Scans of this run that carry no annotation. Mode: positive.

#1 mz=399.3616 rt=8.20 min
Vs, >50% | 381.358, 399.357
S, 20-50% | 111.118, 159.112, 160.123, 163.111, 171.093, 173.090, 187.152, 199.133, 213.154, 221.226, 255.189, 325.175, 341.286, 342.321, 369.274, 381.288, 382.349, 397.312, 397.350
M, 5-20% | 113.124, 162.120, 175.154, 210.144, 231.217, 247.242, 297.204, 301.273, 303.256, 329.254, 382.293, 385.324
W, <5% | 219.138

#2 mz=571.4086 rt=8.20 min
Vs, >50% | 569.437, 571.409
S, 20-50% | 88.076, 231.096, 285.266, 569.381
M, 5-20% | 169.127, 183.081, 217.101, 246.237, 255.234, 256.199, 259.076, 260.175, 261.107, 263.196, 263.231, 267.259, 277.099, 291.148, 297.270, 303.247, 317.169, 325.160, 337.071, 367.205, 378.316, 383.346, 448.399, 457.368, 493.402, 512.401, 528.366, 533.465, 551.373, 569.295

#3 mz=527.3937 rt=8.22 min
Vs, >50% | 525.387
S, 20-50% | 173.073, 179.099, 187.139, 199.133, 201.138, 201.173, 245.104, 250.259, 253.203, 267.254, 268.277, 274.213, 285.205, 325.185, 365.321, 371.319, 408.356, 409.296, 429.365, 435.348, 443.299, 483.291, 491.336, 506.395, 510.438, 524.347, 524.384, 524.430, 525.427
M, 5-20% | 224.765, 318.196, 337.246, 485.310

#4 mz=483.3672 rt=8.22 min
Vs, >50% | 483.368
M, 5-20% | 95.049, 119.085, 125.056, 153.170, 167.063, 223.838, 242.132, 245.238, 264.246, 273.203, 285.193, 291.195, 299.223, 299.252, 308.266, 311.208, 321.315, 346.295, 406.760, 409.329, 427.350, 436.318, 467.367, 481.329, 481.373
W, <5% | 157.123, 263.235, 317.180, 425.329, 428.095, 465.382, 481.166

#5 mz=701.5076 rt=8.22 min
Vs, >50% | 185.096, 247.151, 699.476, 699.889
S, 20-50% | 95.086, 121.098, 164.113, 175.129, 184.070, 191.090, 194.953, 207.110, 229.143, 261.246, 281.220, 294.185, 313.149, 329.183, 378.120, 379.452, 399.210, 420.327, 423.289, 443.260, 447.229, 465.392, 478.466, 531.370, 545.320, 641.338, 679.461, 683.457, 695.706, 698.964, 699.397, 699.950

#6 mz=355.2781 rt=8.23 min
Vs, >50% | 355.280
M, 5-20% | 121.064, 121.103, 131.085, 147.077, 149.105, 189.114, 219.179, 230.177, 331.177, 331.306, 332.281, 349.327, 353.245
W, <5% | 311.162, 334.223, 353.305

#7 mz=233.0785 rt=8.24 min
Vs, >50% | 233.079

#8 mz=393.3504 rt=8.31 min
Vs, >50% | 83.089, 393.348
S, 20-50% | 83.068, 86.106, 95.078, 157.100, 199.149, 215.182, 233.232
M, 5-20% | 97.100, 111.080, 145.103, 151.100, 152.152, 158.111, 167.035, 173.120, 187.150, 189.175, 195.121, 239.177, 241.189, 253.110, 253.164, 253.195, 254.192, 273.245, 281.195, 295.218, 295.242, 300.079, 314.302, 337.066, 337.298, 374.352, 391.364

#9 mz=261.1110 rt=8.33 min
Vs, >50% | 261.110
M, 5-20% | 105.074

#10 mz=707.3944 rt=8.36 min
Vs, >50% | 707.390
S, 20-50% | 233.177, 365.138, 366.135, 705.398
M, 5-20% | 101.096, 109.106, 143.097, 143.111, 149.131, 157.121, 165.093, 175.081, 175.111, 175.130, 262.184, 291.164, 323.137, 337.099, 365.096, 367.274, 369.253, 374.269, 383.276, 400.310, 405.281, 543.388, 595.262, 628.312, 651.342, 652.332, 690.504, 704.482, 704.553, 705.456, 705.502

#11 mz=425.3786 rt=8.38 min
Vs, >50% | 189.170, 217.193, 231.190, 405.403, 423.330, 423.351
S, 20-50% | 97.106, 111.114, 115.067, 137.090, 137.136, 149.125, 175.146, 180.991, 191.125, 202.170, 203.167, 204.177, 205.146, 205.180, 215.172, 229.165, 229.187, 241.177, 248.212, 256.219, 259.241, 287.214, 293.124, 293.243, 294.122, 341.257, 343.258, 367.298, 423.221, 423.388

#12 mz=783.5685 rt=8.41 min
Vs, >50% | 393.293, 413.264
S, 20-50% | 394.299
M, 5-20% | 414.268, 783.569
W, <5% | 184.071, 301.132, 392.294, 395.300, 413.163, 413.196, 415.243, 415.281, 780.476

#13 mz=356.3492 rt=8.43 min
Vs, >50% | 356.347
M, 5-20% | 95.082, 100.076, 111.116, 121.104, 149.073, 155.033, 181.148, 191.181, 200.155, 252.049, 260.091, 338.320, 338.353
W, <5% | 114.089, 268.273, 336.750, 338.700, 338.777, 339.308, 353.338

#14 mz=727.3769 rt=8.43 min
Vs, >50% | 337.097, 338.104
S, 20-50% | 172.108, 724.388, 724.506, 725.508, 725.548
M, 5-20% | 117.058, 135.088, 137.137, 171.111, 175.098, 180.101, 189.142, 201.106, 227.126, 236.157, 245.136, 262.144, 266.017, 283.176, 285.131, 294.214, 308.196, 331.159, 353.291, 379.303, 391.287, 408.134, 414.240, 503.277, 610.391, 668.324, 724.167, 724.329, 725.376

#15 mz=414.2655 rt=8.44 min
Vs, >50% | 395.366
S, 20-50% | 159.118, 396.366, 412.357
M, 5-20% | 95.082, 109.102, 119.088, 121.103, 145.079, 146.100, 147.119, 151.109, 161.112, 161.129, 162.087, 163.147, 166.014, 169.104, 173.134, 175.135, 175.154, 177.129, 177.167, 199.159, 201.165, 213.161, 215.177, 235.218, 241.179, 247.226, 247.243, 255.204, 259.196, 302.278, 353.320, 354.307

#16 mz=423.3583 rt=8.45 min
Vs, >50% | 327.260, 423.356
S, 20-50% | 241.194
M, 5-20% | 97.054, 107.075, 107.088, 108.093, 121.102, 159.116, 161.089, 177.125, 177.165, 180.978, 181.100, 190.121, 201.170, 207.154, 217.202, 218.174, 219.111, 221.187, 227.181, 229.184, 231.170, 231.196, 239.157, 245.181, 257.174, 259.210, 297.194, 311.125, 328.270, 340.270, 403.361, 421.275, 421.305

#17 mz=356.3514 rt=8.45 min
Vs, >50% | 97.103, 185.140, 321.311

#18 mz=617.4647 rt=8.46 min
Vs, >50% | 319.159, 319.227, 321.210, 615.407, 615.463
S, 20-50% | 97.058, 169.085, 173.180, 177.017, 182.121, 183.067, 191.130, 210.044, 233.126, 250.189, 273.127, 277.129, 281.233, 311.265, 317.025, 317.177, 333.173, 335.198, 355.206, 365.240, 395.109, 409.692, 411.341, 421.306, 467.263, 572.280, 599.417, 600.519, 601.474, 614.440, 614.492

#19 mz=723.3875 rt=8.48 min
Vs, >50% | 723.384
M, 5-20% | 83.054, 117.099, 251.131, 251.175, 265.147, 279.218, 282.123, 284.099, 295.147, 298.232, 320.148, 335.194, 337.100, 337.126, 415.249, 426.354, 427.301, 437.211, 437.311, 466.375, 487.364, 493.254, 543.336, 554.172, 556.206, 607.333, 611.211, 612.258, 667.299, 667.333, 707.571, 721.286, 721.342, 721.379, 721.458

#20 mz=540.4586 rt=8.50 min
Vs, >50% | 101.060, 120.078, 156.102, 219.179, 251.246, 282.285, 395.320, 399.306, 405.261, 496.922, 522.434, 523.477, 537.526, 538.192, 538.433
S, 20-50% | 138.088, 159.103, 170.119, 174.103, 174.123, 281.296, 283.277, 296.190, 302.142, 357.242, 368.242, 378.289, 441.285, 473.390, 474.437, 484.385, 496.294, 503.339, 504.448
M, 5-20% | 243.141, 366.361

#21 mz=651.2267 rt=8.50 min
Vs, >50% | 337.107
M, 5-20% | 107.085, 159.095, 177.131, 212.177, 245.105, 245.141, 257.161, 260.204, 261.095, 287.157, 296.203, 307.127, 323.150, 337.040, 338.104, 339.123, 351.186, 357.202, 365.072, 365.107, 421.276, 423.370, 427.271, 435.274, 468.372, 521.357, 633.442, 648.443, 649.425
W, <5% | 184.168, 211.096, 281.223, 398.302, 549.311, 649.479

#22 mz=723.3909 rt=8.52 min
Vs, >50% | 723.386
S, 20-50% | 96.036, 107.085, 155.106, 225.131, 282.221, 283.272, 332.209, 337.109, 377.271, 500.337, 553.518, 590.518, 612.248, 667.276, 667.328, 668.345, 685.523, 720.497, 721.083, 721.452, 721.528
M, 5-20% | 227.112, 249.212, 269.233, 309.224, 325.257, 397.303, 421.218, 454.295, 465.416, 481.101, 481.142, 520.298, 521.224, 611.211

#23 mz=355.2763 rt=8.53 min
Vs, >50% | 355.279
S, 20-50% | 97.101, 353.281
M, 5-20% | 309.255, 330.883, 353.130, 353.187, 353.362

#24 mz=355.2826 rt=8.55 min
Vs, >50% | 355.281
M, 5-20% | 281.171, 297.137, 304.284, 310.283, 353.233
W, <5% | 353.280

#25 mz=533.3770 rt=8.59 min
Vs, >50% | 533.378
M, 5-20% | 221.194, 531.377
W, <5% | 145.036, 186.049, 197.128, 211.156, 211.198, 242.156, 251.105, 257.108, 257.213, 279.149, 283.258, 297.260, 305.260, 308.288, 323.271, 334.251, 377.274, 393.337, 487.443, 491.427, 503.853, 516.458, 517.123, 517.421, 527.648, 530.334, 531.298, 531.498

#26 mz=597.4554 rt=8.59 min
Vs, >50% | 423.358
S, 20-50% | 424.349, 595.458
M, 5-20% | 163.115, 164.091, 202.174, 211.091, 215.109, 217.193, 231.180, 261.209, 285.193, 285.228, 287.230, 291.185, 298.171, 325.263, 337.289, 339.280, 353.288, 361.290, 366.221, 412.354, 421.341, 423.240, 423.273, 425.296, 436.350, 441.284, 442.323, 482.310, 482.413, 525.298, 547.380, 594.401, 595.501

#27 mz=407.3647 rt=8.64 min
Vs, >50% | 407.364
S, 20-50% | 93.061, 109.104, 170.155, 189.131, 203.182, 283.258, 325.280
M, 5-20% | 106.073, 107.065, 121.097, 125.060, 137.133, 189.159, 191.169, 201.160, 203.130, 204.181, 209.120, 213.163, 215.182, 217.145, 241.183, 245.242, 255.230, 258.195, 269.230, 281.192, 283.211, 289.253, 295.228, 358.352, 391.403, 405.183, 405.317

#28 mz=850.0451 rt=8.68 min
Vs, >50% | 808.004
S, 20-50% | 850.046
M, 5-20% | 167.152, 175.990, 182.084, 236.962, 271.902, 273.158, 278.132, 306.180, 309.267, 317.033, 321.053, 339.925, 359.943, 365.121, 395.329, 417.232, 472.937, 533.382, 541.949, 563.958, 656.984, 670.473, 675.943, 675.992, 807.897, 808.401, 808.982, 809.044, 810.002, 834.588, 846.620, 847.517, 847.639, 848.525

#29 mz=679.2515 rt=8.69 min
Vs, >50% | 365.132
S, 20-50% | 337.106
M, 5-20% | 99.080, 115.078, 153.046, 175.124, 183.214, 197.110, 197.155, 198.140, 223.121, 244.157, 261.102, 313.198, 331.209, 337.005, 337.051, 338.107, 352.269, 364.308, 366.146, 381.266, 387.242, 389.228, 397.291, 423.215, 447.301, 554.806, 597.940, 635.442, 659.443, 675.455, 676.449, 676.495, 677.462, 677.492

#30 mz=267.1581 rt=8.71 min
Vs, >50% | 267.155
M, 5-20% | 111.124, 209.120, 227.190
W, <5% | 250.163

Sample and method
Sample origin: Homo sapiens
MS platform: maXis
Study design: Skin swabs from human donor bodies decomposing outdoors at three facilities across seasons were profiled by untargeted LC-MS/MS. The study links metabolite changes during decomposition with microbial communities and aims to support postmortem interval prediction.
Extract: 80% methanol
Material: skin swab
Clinical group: deceased
Method: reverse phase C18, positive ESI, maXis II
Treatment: decomposition of donor body outdoors
Dataset: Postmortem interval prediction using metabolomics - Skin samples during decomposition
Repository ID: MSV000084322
